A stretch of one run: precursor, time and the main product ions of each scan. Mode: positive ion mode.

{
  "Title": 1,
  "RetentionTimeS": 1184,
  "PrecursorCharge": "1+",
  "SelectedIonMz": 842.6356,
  "peaks": [[184.0315, 20], [544.3968, 4], [550.3387, 3], [657.5413, 12], [659.6571, 4], [700.9740, 3], [701.6555, 4], [782.5103, 16], [783.5948, 100], [784.6442, 85]]
}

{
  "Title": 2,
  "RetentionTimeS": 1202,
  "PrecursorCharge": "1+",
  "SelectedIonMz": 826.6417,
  "peaks": [[279.1828, 22], [462.4368, 32], [463.4609, 22], [464.3829, 23], [643.6189, 22], [766.9468, 19], [767.5932, 100], [768.6535, 92], [796.5820, 28], [808.8584, 20]]
}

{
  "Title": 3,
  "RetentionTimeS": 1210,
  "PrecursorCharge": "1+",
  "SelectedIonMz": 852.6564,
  "peaks": [[478.5413, 6], [490.3900, 8], [669.6782, 11], [735.7365, 18], [770.4072, 6], [792.7072, 18], [793.7026, 100], [794.7796, 60], [816.7393, 9], [835.6909, 8]]
}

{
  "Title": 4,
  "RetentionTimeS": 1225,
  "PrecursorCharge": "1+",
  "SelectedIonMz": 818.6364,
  "peaks": [[184.0341, 12], [677.5352, 4], [689.9062, 4], [758.8420, 5], [759.6037, 15], [760.6809, 100]]
}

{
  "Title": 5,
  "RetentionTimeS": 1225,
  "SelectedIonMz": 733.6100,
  "peaks": [[184.0795, 100], [185.0842, 29], [186.0652, 12], [715.7388, 15]]
}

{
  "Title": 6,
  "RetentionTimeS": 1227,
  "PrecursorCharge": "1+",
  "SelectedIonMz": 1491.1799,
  "peaks": [[731.6621, 51], [745.6818, 3], [760.6610, 71], [774.6683, 8], [943.7258, 100]]
}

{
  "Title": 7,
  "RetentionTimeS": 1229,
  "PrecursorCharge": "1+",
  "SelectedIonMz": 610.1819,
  "peaks": [[149.0448, 15], [221.0844, 29], [239.0948, 11], [266.9990, 8], [281.0509, 18], [285.0093, 23], [299.0615, 15], [355.0697, 100], [400.9845, 14], [415.0364, 10]]
}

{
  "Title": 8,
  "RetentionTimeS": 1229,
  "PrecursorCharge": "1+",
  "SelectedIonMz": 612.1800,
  "peaks": [[149.0449, 28], [221.0844, 39], [281.0509, 19], [285.0094, 25], [287.0068, 17], [299.0615, 17], [355.0699, 75], [356.0706, 60], [357.0678, 100], [402.9825, 18]]
}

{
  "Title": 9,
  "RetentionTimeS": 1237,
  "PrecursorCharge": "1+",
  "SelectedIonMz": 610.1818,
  "peaks": [[149.0447, 15], [221.0841, 29], [239.0945, 11], [266.9987, 8], [281.0506, 17], [285.0091, 24], [299.0612, 16], [355.0695, 100], [400.9841, 14], [415.0361, 11]]
}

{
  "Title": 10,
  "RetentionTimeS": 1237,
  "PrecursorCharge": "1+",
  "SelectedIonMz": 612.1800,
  "peaks": [[149.0446, 23], [221.0840, 34], [281.0504, 16], [285.0089, 23], [287.0057, 18], [299.0612, 16], [355.0695, 68], [356.0701, 42], [357.0672, 100], [402.9823, 17]]
}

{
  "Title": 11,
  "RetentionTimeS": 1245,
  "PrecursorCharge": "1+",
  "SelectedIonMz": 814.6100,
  "peaks": [[124.9997, 4], [184.0732, 100], [185.0768, 35], [186.0775, 30], [187.0810, 5], [673.5167, 2]]
}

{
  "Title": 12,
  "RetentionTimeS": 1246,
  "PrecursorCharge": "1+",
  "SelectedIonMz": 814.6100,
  "peaks": [[184.1151, 100], [185.0723, 41], [186.0647, 30], [187.0829, 4], [526.5443, 2], [673.6076, 5], [771.5957, 7]]
}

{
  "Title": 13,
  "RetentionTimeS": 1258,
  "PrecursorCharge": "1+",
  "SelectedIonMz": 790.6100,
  "peaks": [[124.9997, 3], [184.0731, 100], [185.0768, 38], [186.0775, 39], [187.0809, 8]]
}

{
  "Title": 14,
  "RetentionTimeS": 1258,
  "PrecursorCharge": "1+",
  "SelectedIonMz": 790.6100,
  "peaks": [[184.0654, 100], [185.0668, 45], [186.0651, 42], [187.1485, 9]]
}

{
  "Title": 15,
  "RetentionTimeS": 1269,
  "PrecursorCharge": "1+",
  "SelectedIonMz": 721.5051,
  "peaks": [[184.0731, 100], [185.0772, 23], [231.9275, 5], [233.9789, 5], [241.8774, 5], [280.2997, 19], [281.3004, 5], [295.3643, 5], [446.4894, 5], [656.1711, 5]]
}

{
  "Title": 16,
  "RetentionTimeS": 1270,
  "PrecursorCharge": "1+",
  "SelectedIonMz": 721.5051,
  "peaks": [[184.1940, 100], [185.1076, 11], [280.3290, 22], [367.3895, 10], [596.7297, 14], [597.7150, 49], [627.6575, 12], [661.5535, 17], [703.6941, 14], [704.5956, 11]]
}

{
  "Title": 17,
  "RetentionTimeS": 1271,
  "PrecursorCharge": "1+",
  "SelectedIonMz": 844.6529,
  "peaks": [[184.0435, 41], [502.4959, 3], [550.4146, 9], [659.7638, 16], [661.6211, 7], [686.6229, 4], [784.6575, 5], [785.7023, 100], [786.7760, 22], [827.1905, 4]]
}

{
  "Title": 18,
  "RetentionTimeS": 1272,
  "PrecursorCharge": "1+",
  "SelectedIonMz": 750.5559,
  "peaks": [[184.0483, 100], [185.1139, 20], [364.3524, 8], [390.3141, 9], [392.4202, 9], [625.5701, 75], [626.6097, 61], [651.6026, 8], [663.6653, 9], [706.5515, 8]]
}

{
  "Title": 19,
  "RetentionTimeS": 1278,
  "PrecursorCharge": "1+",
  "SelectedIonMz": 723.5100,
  "peaks": [[184.1282, 5], [598.8780, 4], [599.6938, 10], [603.7229, 7], [625.6117, 100], [663.5118, 12], [664.5703, 16], [704.8952, 6], [705.6312, 11], [706.6930, 9]]
}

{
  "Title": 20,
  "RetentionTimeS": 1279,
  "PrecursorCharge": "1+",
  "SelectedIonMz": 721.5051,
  "peaks": [[124.9994, 2], [184.0731, 100], [185.0767, 26], [186.0775, 14]]
}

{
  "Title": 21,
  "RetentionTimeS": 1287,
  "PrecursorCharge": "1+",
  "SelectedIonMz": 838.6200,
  "peaks": [[184.0610, 100], [185.0658, 11], [186.1153, 3], [654.7067, 3], [777.7802, 5], [778.6183, 20], [779.6039, 8]]
}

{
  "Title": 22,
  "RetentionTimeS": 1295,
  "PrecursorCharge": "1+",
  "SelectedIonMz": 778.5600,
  "peaks": [[385.3251, 20], [386.3149, 33], [387.3117, 17], [389.3693, 22], [390.3164, 64], [392.3386, 88], [393.3257, 100], [394.3136, 38], [759.6919, 22], [760.6699, 44]]
}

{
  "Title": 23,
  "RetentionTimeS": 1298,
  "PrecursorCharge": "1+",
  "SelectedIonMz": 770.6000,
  "peaks": [[184.0406, 45], [504.3977, 3], [530.4629, 2], [629.6644, 7], [709.6771, 9], [710.5905, 100], [711.5362, 38]]
}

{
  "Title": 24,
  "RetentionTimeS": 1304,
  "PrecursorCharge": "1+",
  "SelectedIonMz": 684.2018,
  "peaks": [[149.0448, 35], [221.0844, 47], [225.0428, 35], [239.0947, 18], [281.0508, 19], [285.0093, 24], [341.0177, 100], [355.0698, 68], [359.0280, 96], [429.0885, 34]]
}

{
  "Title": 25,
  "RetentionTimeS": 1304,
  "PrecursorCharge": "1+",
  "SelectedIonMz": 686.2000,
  "peaks": [[149.0448, 71], [221.0842, 74], [341.0173, 100], [342.0179, 61], [343.0153, 95], [355.0696, 72], [357.0676, 74], [359.0280, 95], [360.0284, 59], [361.0260, 89]]
}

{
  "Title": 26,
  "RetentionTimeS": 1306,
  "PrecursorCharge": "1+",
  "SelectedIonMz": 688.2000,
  "peaks": [[149.0447, 54], [221.0840, 47], [341.0170, 43], [342.0175, 44], [343.0153, 99], [344.0161, 45], [357.0669, 72], [360.0283, 45], [361.0260, 100], [362.0260, 52]]
}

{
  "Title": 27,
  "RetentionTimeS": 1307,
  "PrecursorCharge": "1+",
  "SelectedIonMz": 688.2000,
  "peaks": [[343.0616, 13], [356.1671, 9], [357.1083, 21], [358.0648, 10], [359.0970, 11], [429.1486, 15], [430.1908, 27], [431.1212, 100], [432.1447, 64], [433.1288, 83]]
}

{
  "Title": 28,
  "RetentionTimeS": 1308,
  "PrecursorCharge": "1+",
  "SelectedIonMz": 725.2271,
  "peaks": [[163.9447, 4], [386.2655, 8], [412.3663, 3], [561.5991, 3], [583.5662, 3], [601.6448, 4], [681.5514, 100], [682.5392, 40], [706.7535, 3], [707.6008, 3]]
}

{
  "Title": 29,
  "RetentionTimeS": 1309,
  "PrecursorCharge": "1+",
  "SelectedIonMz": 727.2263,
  "peaks": [[471.2374, 7], [589.4361, 10], [602.5168, 8], [667.4498, 17], [682.7111, 12], [683.6187, 100], [684.5239, 20], [691.8430, 9], [708.7567, 8], [709.6105, 28]]
}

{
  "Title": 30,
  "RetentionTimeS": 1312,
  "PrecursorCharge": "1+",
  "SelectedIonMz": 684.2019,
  "peaks": [[149.0448, 33], [221.0843, 47], [225.0428, 34], [239.0947, 18], [281.0508, 20], [285.0092, 21], [341.0176, 98], [355.0697, 79], [359.0280, 100], [429.0883, 46]]
}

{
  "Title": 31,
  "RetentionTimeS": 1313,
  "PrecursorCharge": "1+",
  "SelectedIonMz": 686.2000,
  "peaks": [[149.0447, 61], [221.0839, 78], [225.0427, 59], [341.0175, 94], [343.0153, 98], [355.0691, 51], [357.0674, 66], [359.0277, 86], [360.0282, 47], [361.0258, 100]]
}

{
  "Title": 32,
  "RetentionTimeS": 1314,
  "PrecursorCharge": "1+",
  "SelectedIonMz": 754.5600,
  "peaks": [[361.2523, 14], [362.2789, 25], [363.2799, 14], [392.3160, 69], [393.3058, 100], [394.3004, 60], [613.5211, 2], [735.6309, 11], [736.5994, 41]]
}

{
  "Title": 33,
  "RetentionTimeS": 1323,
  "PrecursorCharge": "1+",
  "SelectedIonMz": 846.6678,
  "peaks": [[184.0286, 8], [661.6308, 14], [786.5666, 3], [787.6699, 11], [788.6866, 100]]
}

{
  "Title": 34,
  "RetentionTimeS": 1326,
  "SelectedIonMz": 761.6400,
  "peaks": [[184.0800, 100], [185.0641, 29], [186.0579, 8], [742.7335, 7], [743.7783, 15]]
}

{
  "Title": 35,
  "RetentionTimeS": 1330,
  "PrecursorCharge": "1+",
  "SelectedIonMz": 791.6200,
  "peaks": [[124.9996, 3], [184.0731, 100], [185.0768, 27], [186.0775, 15]]
}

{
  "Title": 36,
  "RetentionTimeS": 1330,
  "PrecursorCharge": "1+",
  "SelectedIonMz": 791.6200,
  "peaks": [[184.0672, 100], [185.0496, 27], [186.0524, 11], [762.0532, 2]]
}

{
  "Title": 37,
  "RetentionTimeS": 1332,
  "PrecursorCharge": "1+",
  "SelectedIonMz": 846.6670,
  "peaks": [[184.1490, 3], [661.7769, 27], [663.6864, 2], [787.6866, 37], [788.7696, 100], [816.8836, 9], [829.7674, 3], [837.3814, 4]]
}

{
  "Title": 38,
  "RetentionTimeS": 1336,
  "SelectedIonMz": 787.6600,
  "peaks": [[184.0780, 100], [185.0557, 20], [186.0619, 6], [768.7482, 9], [769.7520, 14]]
}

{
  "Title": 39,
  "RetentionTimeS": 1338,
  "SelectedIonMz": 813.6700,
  "peaks": [[184.0773, 100], [185.0773, 20], [186.0757, 4], [794.7816, 17], [795.7980, 12]]
}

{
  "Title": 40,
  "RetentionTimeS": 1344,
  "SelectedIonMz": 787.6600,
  "peaks": [[184.0286, 100], [185.0844, 23], [186.1311, 6], [768.7279, 8], [769.7310, 13]]
}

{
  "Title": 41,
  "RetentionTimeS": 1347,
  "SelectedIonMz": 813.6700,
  "peaks": [[184.0625, 100], [185.0136, 20], [186.1358, 4], [753.6895, 4], [794.7654, 12], [795.8098, 18], [813.6592, 6]]
}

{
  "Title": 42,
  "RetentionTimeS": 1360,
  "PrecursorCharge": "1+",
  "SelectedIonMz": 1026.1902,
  "peaks": [[149.0447, 99], [221.0844, 55], [460.9524, 23], [534.9663, 23], [535.9659, 24], [594.9342, 31], [595.9351, 32], [655.9053, 28], [728.9218, 41], [729.9202, 100]]
}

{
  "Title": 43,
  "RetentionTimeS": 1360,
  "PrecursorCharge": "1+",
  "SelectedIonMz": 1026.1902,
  "peaks": [[905.1739, 2], [906.1649, 17], [994.1339, 100], [1010.1285, 24]]
}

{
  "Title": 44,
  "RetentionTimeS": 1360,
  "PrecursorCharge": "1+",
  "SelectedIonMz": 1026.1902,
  "peaks": [[149.0448, 70], [221.0843, 38], [400.9847, 22], [460.9500, 30], [534.9691, 34], [594.9369, 46], [654.9022, 29], [668.9547, 19], [728.9223, 100], [742.9741, 27]]
}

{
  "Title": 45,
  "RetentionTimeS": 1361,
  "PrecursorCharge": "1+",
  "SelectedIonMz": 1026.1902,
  "peaks": [[905.1908, 20], [993.2112, 100], [1009.2218, 23]]
}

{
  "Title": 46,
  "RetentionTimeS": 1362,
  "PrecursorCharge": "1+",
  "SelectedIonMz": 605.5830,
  "peaks": [[299.2472, 61], [300.2785, 2], [346.3280, 50], [569.6107, 4], [570.5798, 69], [586.7537, 4], [588.5250, 100]]
}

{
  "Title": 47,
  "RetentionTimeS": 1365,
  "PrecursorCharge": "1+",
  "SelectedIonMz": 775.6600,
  "peaks": [[184.0639, 100], [185.0756, 19], [186.0785, 3], [756.7935, 17], [757.7673, 8]]
}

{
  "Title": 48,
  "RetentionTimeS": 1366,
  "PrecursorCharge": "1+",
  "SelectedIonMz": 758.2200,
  "peaks": [[149.0448, 70], [221.0843, 52], [225.0428, 34], [281.0508, 100], [299.0615, 91], [341.0177, 71], [344.9762, 20], [355.0698, 52], [359.0281, 68], [415.0363, 65]]
}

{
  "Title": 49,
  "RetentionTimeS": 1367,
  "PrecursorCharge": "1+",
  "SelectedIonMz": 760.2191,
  "peaks": [[149.0447, 99], [221.0840, 60], [225.0427, 40], [281.0504, 100], [283.0476, 44], [299.0612, 89], [341.0172, 55], [359.0278, 52], [361.0253, 45], [417.0346, 49]]
}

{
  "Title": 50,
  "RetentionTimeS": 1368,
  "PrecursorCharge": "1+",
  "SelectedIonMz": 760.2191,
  "peaks": [[149.0448, 100], [184.0733, 56], [221.0843, 49], [281.0508, 66], [283.0479, 74], [299.0615, 53], [301.0587, 72], [343.0156, 57], [361.0265, 58], [417.0350, 53]]
}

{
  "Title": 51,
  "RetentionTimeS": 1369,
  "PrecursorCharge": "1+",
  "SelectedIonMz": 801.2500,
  "peaks": [[184.0856, 100], [185.1055, 14], [782.8173, 19], [783.8278, 3]]
}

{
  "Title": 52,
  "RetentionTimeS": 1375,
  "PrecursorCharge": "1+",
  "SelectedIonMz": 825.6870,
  "peaks": [[184.0571, 100], [185.0622, 3], [641.6804, 2], [642.6565, 3], [764.7382, 10], [765.6779, 57], [766.6390, 57], [795.4715, 5], [796.3859, 8], [807.7656, 20]]
}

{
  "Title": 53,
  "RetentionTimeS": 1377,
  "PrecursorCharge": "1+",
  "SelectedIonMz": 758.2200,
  "peaks": [[149.0447, 80], [184.0731, 74], [221.0842, 53], [225.0427, 39], [281.0506, 100], [299.0612, 92], [341.0173, 71], [355.0695, 47], [359.0279, 67], [415.0359, 58]]
}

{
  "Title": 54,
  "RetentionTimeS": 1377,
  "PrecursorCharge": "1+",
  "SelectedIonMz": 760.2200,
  "peaks": [[149.0448, 17], [184.0732, 100], [221.0841, 9], [281.0504, 14], [283.0484, 9], [299.0612, 14], [301.0585, 8], [341.0170, 10], [359.0291, 8], [417.0348, 10]]
}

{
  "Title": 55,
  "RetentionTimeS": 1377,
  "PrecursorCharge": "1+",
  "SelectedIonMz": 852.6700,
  "peaks": [[184.0334, 100], [185.0497, 20], [186.0748, 4], [668.7379, 3], [669.7151, 3], [792.6336, 15], [793.6560, 13]]
}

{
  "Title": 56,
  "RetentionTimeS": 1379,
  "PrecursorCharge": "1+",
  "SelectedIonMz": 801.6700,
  "peaks": [[184.0836, 100], [185.0675, 15], [186.0842, 3], [782.7533, 12], [783.7697, 8], [801.6798, 4]]
}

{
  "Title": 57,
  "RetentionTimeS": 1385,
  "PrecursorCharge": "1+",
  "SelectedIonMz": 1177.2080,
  "peaks": [[349.4051, 57], [583.8428, 47], [789.8553, 53], [811.8251, 100], [852.0608, 50], [1057.6824, 49], [1093.9476, 48], [1104.0387, 55], [1117.9498, 59], [1144.3944, 64]]
}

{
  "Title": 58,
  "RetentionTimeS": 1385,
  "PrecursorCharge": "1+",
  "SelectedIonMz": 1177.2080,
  "peaks": [[566.5633, 28], [589.5808, 28], [608.5357, 29], [916.7730, 37], [1047.2003, 31], [1088.2659, 28], [1117.7587, 69], [1134.6461, 29], [1159.1228, 100], [1159.9471, 51]]
}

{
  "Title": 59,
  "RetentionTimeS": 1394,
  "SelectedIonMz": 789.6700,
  "peaks": [[184.0975, 100], [185.0237, 17], [186.0754, 3], [770.7517, 17], [771.7488, 7]]
}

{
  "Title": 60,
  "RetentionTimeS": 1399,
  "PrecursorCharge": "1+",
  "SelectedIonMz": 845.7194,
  "peaks": [[184.1344, 14], [521.6188, 16], [530.2708, 24], [630.6867, 34], [631.6614, 18], [754.1780, 11], [816.2507, 64], [827.8268, 32], [836.5339, 100], [837.2629, 30]]
}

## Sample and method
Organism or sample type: Homo sapiens
MS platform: LTQ Velos ETD
Clinical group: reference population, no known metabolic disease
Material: blood plasma
Method: LC-MS/MS lipidomics positive mode
Title: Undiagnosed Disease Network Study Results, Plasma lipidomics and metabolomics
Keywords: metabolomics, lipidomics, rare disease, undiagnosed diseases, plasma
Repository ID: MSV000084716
